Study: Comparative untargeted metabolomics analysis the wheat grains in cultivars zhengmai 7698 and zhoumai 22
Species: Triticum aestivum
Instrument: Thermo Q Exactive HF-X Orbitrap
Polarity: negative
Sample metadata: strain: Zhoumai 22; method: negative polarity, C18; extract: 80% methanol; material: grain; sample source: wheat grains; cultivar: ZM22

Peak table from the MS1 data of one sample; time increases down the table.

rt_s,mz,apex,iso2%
85,549.3962,2.7e6,-
85,943.2538,2.7e6,-
85,163.0238,2.7e6,-
85,1367.4159,2.4e6,-
85,131.0338,2.3e6,-
85,430.1279,2.3e6,-
85,545.2198,2.2e6,-
85,644.2174,2.2e6,-
85,489.1457,2.1e6,-
85,781.2016,2.0e6,-
85,533.1362,2.0e6,-
85,129.9321,1.9e6,-
85,1008.2713,1.8e6,-
85,1308.3990,1.8e6,-
85,649.1815,1.8e6,-
85,769.2251,1.6e6,-
85,345.0936,1.4e6,-
86,471.1352,5.9e6,-
86,502.9535,5.0e6,-
86,230.0665,4.2e6,-
86,800.2394,3.8e6,-
86,144.0443,3.3e6,-
86,300.9927,3.0e6,-
86,175.0239,3.0e6,-
86,799.2732,2.7e6,-
86,647.2031,2.6e6,-
86,595.1880,2.5e6,-
86,187.0240,2.5e6,-
86,723.1735,2.3e6,-
86,331.0669,2.1e6,-
86,825.2523,2.1e6,-
86,633.1850,2.0e6,-
86,150.0478,2.0e6,-
86,132.9985,2.0e6,-
86,191.0399,1.8e6,-
86,125.0233,1.8e6,-
87,635.2155,7.9e6,-
87,133.0045,6.0e6,-
87,221.0297,4.4e6,-
87,221.5168,3.7e6,-
87,191.0047,3.7e6,-
87,502.9452,3.6e6,-
87,223.0278,3.3e6,-
87,377.0489,3.2e6,-
87,376.9457,2.3e6,-
87,132.9329,1.8e6,-
87,308.0987,1.6e6,-
87,283.1033,1.4e6,-
87,113.0231,4.7e6,-
87,589.1617,4.6e6,-
87,341.2197,4.0e6,-
87,159.0289,3.9e6,-
87,503.3610,3.5e6,-
87,133.0206,3.3e6,-
87,133.0012,3.2e6,-
87,341.0629,3.1e6,-
87,662.2104,2.8e6,-
87,160.0605,2.5e6,-
87,686.2337,2.4e6,-
87,182.0450,2.2e6,-
87,1189.3482,2.2e6,-
87,875.2866,2.0e6,-
87,503.0804,2.0e6,-
87,1197.3765,2.0e6,-
87,190.9997,1.9e6,-
87,611.1449,1.8e6,-
87,172.0606,1.5e6,-
87,274.1044,1.4e6,-
87,638.2187,1.3e6,-
88,133.0256,3.5e6,-
88,116.0704,2.4e6,-
88,341.1610,2.3e6,-
88,1087.2954,2.2e6,-
88,503.2552,1.9e6,-
88,934.2982,1.7e6,-
88,133.0404,7.2e6,-
88,133.0073,7.1e6,-
88,323.0284,6.5e6,-
88,144.0291,2.5e6,-
88,197.0448,2.1e6,-
88,787.2533,1.9e6,-
89,241.0350,4.4e6,-
89,137.0233,4.3e6,-
89,528.1567,3.9e6,-
89,727.2151,3.0e6,-
89,153.0546,2.3e6,-
89,723.2061,2.0e6,-
89,1326.4277,2.0e6,-
89,341.0707,2.0e6,-
89,664.2302,1.5e6,-
89,142.0498,7.4e6,-
89,132.9855,5.5e6,-
89,134.0460,3.9e6,-
89,813.7382,2.8e6,-
89,538.9160,2.1e6,-
89,376.9551,1.9e6,-
89,190.9720,1.9e6,-
89,386.9774,1.5e6,-
90,1056.3139,4.9e6,-
90,1227.8746,1.7e6,-
90,952.8007,1.4e6,-
91,894.2612,6.0e6,-
91,975.2886,4.9e6,-
91,309.1120,4.6e6,-
91,1137.3425,3.0e6,-
91,417.1252,3.0e6,-
91,804.2302,2.0e6,-
91,387.2498,2.0e6,-
91,643.1736,1.8e6,-
91,736.1364,1.4e6,-
91,1033.8276,1.4e6,-
91,340.9968,3.9e6,-
91,1146.3467,1.9e6,-
91,577.1623,1.5e6,-
91,387.0759,1.3e6,-
92,593.1935,6.0e6,-
92,690.2099,4.8e6,-
92,764.1925,4.7e6,-
92,867.2586,1.7e6,-
92,1065.8231,1.7e6,-
92,340.7818,1.6e6,-
92,748.1000,1.5e6,-
92,431.1406,6.8e6,-
92,813.2358,3.5e6,-
92,675.1370,2.4e6,-
92,1057.3159,2.3e6,-
92,132.9957,1.7e6,-
92,751.2126,1.6e6,-
92,898.1894,1.4e6,-
93,913.2654,2.3e6,-
93,555.1178,1.4e6,-
93,899.1953,1.3e6,-
95,354.0611,2.0e6,-
95,440.0778,1.9e6,-
95,341.1402,1.8e6,-
95,607.1271,2.3e6,-
95,633.1273,1.9e6,-
95,965.2298,1.8e6,-
95,1001.2813,1.3e6,-
96,1163.3329,2.3e6,25
96,561.1204,1.8e6,-
96,497.1126,7.4e6,-
96,133.0403,4.1e6,-
96,821.2183,2.9e6,-
96,618.1582,2.2e6,-
96,1127.2822,2.0e6,-
96,1075.3180,1.9e6,-
96,832.2283,1.4e6,-
97,571.1494,8.1e6,-
97,1029.3116,3.2e6,-
97,525.1441,2.9e6,-
97,717.1708,2.2e6,-
97,623.1130,1.8e6,-
97,529.0491,1.4e6,-
97,587.1152,1.3e6,-
99,132.9333,2.0e6,-
99,737.7376,1.3e6,-
99,341.1280,2.7e6,-
99,113.0232,2.2e6,-
99,549.2061,1.7e6,-
99,221.5252,1.3e6,-
100,617.1548,8.8e6,-
100,409.0962,3.2e6,-
100,455.1019,4.4e6,-
100,141.0183,1.9e6,-
100,691.1021,1.9e6,-
102,133.0070,7.3e6,-
102,441.0338,1.3e6,-
102,133.0013,2.7e6,-
102,133.0248,2.4e6,-
103,133.0396,3.0e6,-
103,133.0432,2.0e6,-
103,133.0205,3.8e6,-
103,133.0222,1.9e6,-
103,818.2627,1.5e6,-
104,133.0190,5.0e6,-
104,133.0084,4.2e6,-
104,347.0230,1.9e6,-
105,133.0414,5.4e6,-
105,252.9634,4.6e6,-
105,216.9662,1.9e6,-
105,232.9387,1.7e6,-
105,320.9551,1.4e6,-
105,201.0010,3.6e6,-
105,133.0032,2.3e6,-
105,222.9831,2.0e6,-
105,132.9869,2.0e6,-
105,310.9996,1.8e6,-
106,144.9908,1.6e6,-
106,606.1973,1.4e6,-
108,621.1876,1.4e6,-
109,641.1552,1.8e6,-
109,150.0411,1.3e6,-
111,122.0236,2.4e6,-
112,763.1853,5.2e6,9
112,337.0777,4.2e6,-
112,145.0132,3.4e6,-
112,362.0507,1.7e6,-
113,701.1917,6.0e6,33
113,603.1781,5.8e6,-
113,733.2025,2.8e6,8
113,779.2079,2.2e6,-
114,161.0446,7.5e6,-
114,781.2261,4.1e6,-
114,457.1201,2.1e6,-
114,783.2409,1.5e6,-
114,509.1987,1.9e6,-
114,445.1828,1.5e6,-
114,163.0603,1.4e6,-
115,111.0076,7.5e6,-
115,540.0539,1.5e6,-
115,188.0558,8.8e6,-
115,144.0768,6.0e6,4
115,182.9904,5.0e6,-
115,158.0450,2.9e6,-
115,231.0143,1.3e6,-
116,252.9965,1.6e6,-
117,218.0665,1.5e6,-
118,827.2681,4.3e6,11
119,129.0182,8.5e6,-
119,167.0202,1.9e6,-
120,404.0433,2.2e6,-
121,272.0888,8.3e6,-
121,359.9959,2.1e6,-
121,344.0323,1.8e6,-
121,191.0083,1.7e6,-
121,426.0242,1.4e6,-
121,288.0659,1.3e6,-
121,396.0457,1.3e6,-
122,159.0290,4.0e6,-
122,520.0856,1.7e6,-
124,190.9685,1.7e6,-
124,133.0495,2.9e6,-
127,203.0192,8.6e6,-
127,249.0549,1.8e6,-
128,148.0428,2.0e6,-
130,191.0396,2.4e6,-
130,357.0860,1.6e6,-
131,130.0498,3.3e6,-
131,137.0233,3.0e6,-
131,191.0088,6.0e6,-
131,191.0663,4.0e6,-
133,331.0281,1.3e6,-
133,280.9890,5.3e6,-
133,129.0375,1.4e6,-
134,427.0104,6.5e6,4
134,204.0871,6.1e6,-
134,310.9689,3.0e6,-
134,274.9721,2.1e6,-
134,420.9914,1.6e6,-
134,407.0045,1.3e6,-
134,259.0070,4.5e6,-
134,289.9366,2.8e6,-
134,448.9927,2.2e6,-
134,435.9580,2.1e6,-
134,235.0455,1.3e6,-
135,234.9836,2.1e6,-
135,232.9879,1.5e6,-
135,213.0012,5.6e6,4
135,112.0109,2.5e6,-
135,248.9780,1.3e6,-
136,190.9682,3.7e6,-
136,137.0233,3.1e6,-
136,217.0349,1.5e6,-
136,191.0293,6.8e6,-
136,191.0056,3.3e6,-
136,191.0690,3.9e6,-
136,191.0376,2.0e6,-
137,191.0018,1.9e6,-
137,290.0882,1.6e6,-
139,191.0059,1.6e6,-
140,133.0132,8.1e6,-
141,160.0607,3.0e6,-
141,288.1201,1.7e6,-
141,115.0025,7.7e6,-
142,133.0495,3.5e6,-
142,196.0221,3.1e6,-
143,129.0375,2.9e6,-
143,168.0658,1.5e6,-
144,151.0253,4.1e6,5
145,130.0499,4.6e6,-
145,137.0234,3.2e6,-
145,141.0183,1.8e6,-
145,172.0608,1.8e6,-
148,330.1196,2.9e6,-
148,141.0184,1.6e6,-
148,279.0390,8.8e6,30
148,133.0132,4.8e6,-
148,162.8383,4.5e6,-
148,289.0679,4.4e6,-
148,311.0498,1.4e6,-
150,359.0734,1.7e6,-
152,142.0500,7.8e6,-
152,162.8383,5.4e6,-
155,160.8413,6.5e6,-
155,244.9614,1.6e6,-
156,611.1453,2.0e6,11
156,335.1350,1.3e6,-
157,182.9905,7.5e6,-
157,133.0132,4.5e6,-
157,252.9966,3.1e6,-
157,172.9615,1.6e6,-
157,231.0145,1.6e6,-
157,255.0122,1.7e6,-
160,164.8354,2.2e6,-
161,160.8413,7.1e6,99
167,223.0280,1.5e6,-
168,170.0452,2.1e6,-
170,260.0235,1.9e6,-
170,185.0061,2.8e6,-
170,200.9713,1.5e6,-
170,257.0279,1.5e6,-
171,206.9883,2.4e6,-
175,180.0660,6.4e6,-
175,248.0540,2.5e6,-
179,141.0184,1.8e6,-
181,134.0462,4.9e6,-
182,132.8668,3.9e6,-
183,134.0462,4.9e6,-
186,134.0462,5.1e6,-
186,132.8669,4.0e6,-
190,141.0184,1.8e6,-
193,141.0184,1.8e6,-
194,134.0462,5.8e6,-
200,134.0462,6.8e6,-
201,130.0863,2.0e6,-
203,645.1892,1.8e6,-
204,141.0184,1.9e6,-
205,134.0462,8.1e6,-
206,143.0340,3.3e6,-
208,141.0183,1.8e6,-
208,263.0441,1.5e6,-
208,122.0317,1.4e6,-
209,143.0340,3.7e6,-
209,227.0671,1.9e6,-
209,273.0730,1.4e6,-
210,141.0184,1.8e6,-
212,130.0863,2.5e6,-
214,143.0340,3.9e6,-
214,312.0952,7.5e6,-
214,302.0663,5.4e6,32
214,266.0896,1.6e6,-
215,143.0340,4.4e6,-
219,143.0340,4.6e6,-
220,295.1035,9.9e6,-
220,141.0184,1.8e6,-
221,190.9279,5.4e6,-
221,132.8668,4.2e6,-
223,146.9377,1.7e6,-
223,132.8668,4.3e6,-
225,134.8643,4.4e6,-
225,205.0350,3.6e6,-
227,141.0184,1.9e6,-
231,134.8644,4.6e6,-
231,132.8668,4.3e6,-
231,116.9274,2.5e6,-
231,136.8620,1.4e6,-
231,206.9723,2.3e6,-
234,178.9771,3.3e6,-
235,132.8668,4.0e6,-
235,130.0863,2.4e6,-
240,132.8668,4.0e6,-
245,132.8668,4.3e6,-
249,282.0845,7.8e6,1
251,267.0735,2.3e6,-
252,132.8668,4.3e6,-
254,132.8668,4.0e6,-
255,207.9308,1.8e6,-
256,661.1842,2.0e6,-
258,182.0452,6.8e6,-
258,132.8668,4.3e6,-
258,158.9778,2.6e6,-
258,138.0550,2.2e6,-
262,162.9816,1.4e6,-
264,132.8668,4.0e6,-
267,198.9359,5.2e6,-
272,146.9603,1.7e6,-
273,137.0234,3.1e6,-
276,180.9726,4.2e6,-
276,235.9260,3.6e6,-
276,141.0184,1.4e6,-
277,347.0985,2.1e6,-
277,344.0988,1.6e6,-
277,164.9265,1.5e6,-
277,411.0605,3.8e6,-
278,334.0770,2.2e6,-
279,215.0559,1.3e6,-
280,645.1891,4.0e6,-
280,205.0350,2.1e6,-
280,157.0109,1.7e6,-
281,142.0500,6.8e6,-
281,325.1074,2.4e6,-
281,207.0770,2.3e6,-
282,137.0234,4.0e6,-
282,241.0352,2.9e6,-
282,257.0779,2.5e6,-
282,641.1936,1.9e6,-
282,153.0548,1.5e6,-
282,144.0656,5.5e6,-
282,147.0653,3.8e6,-
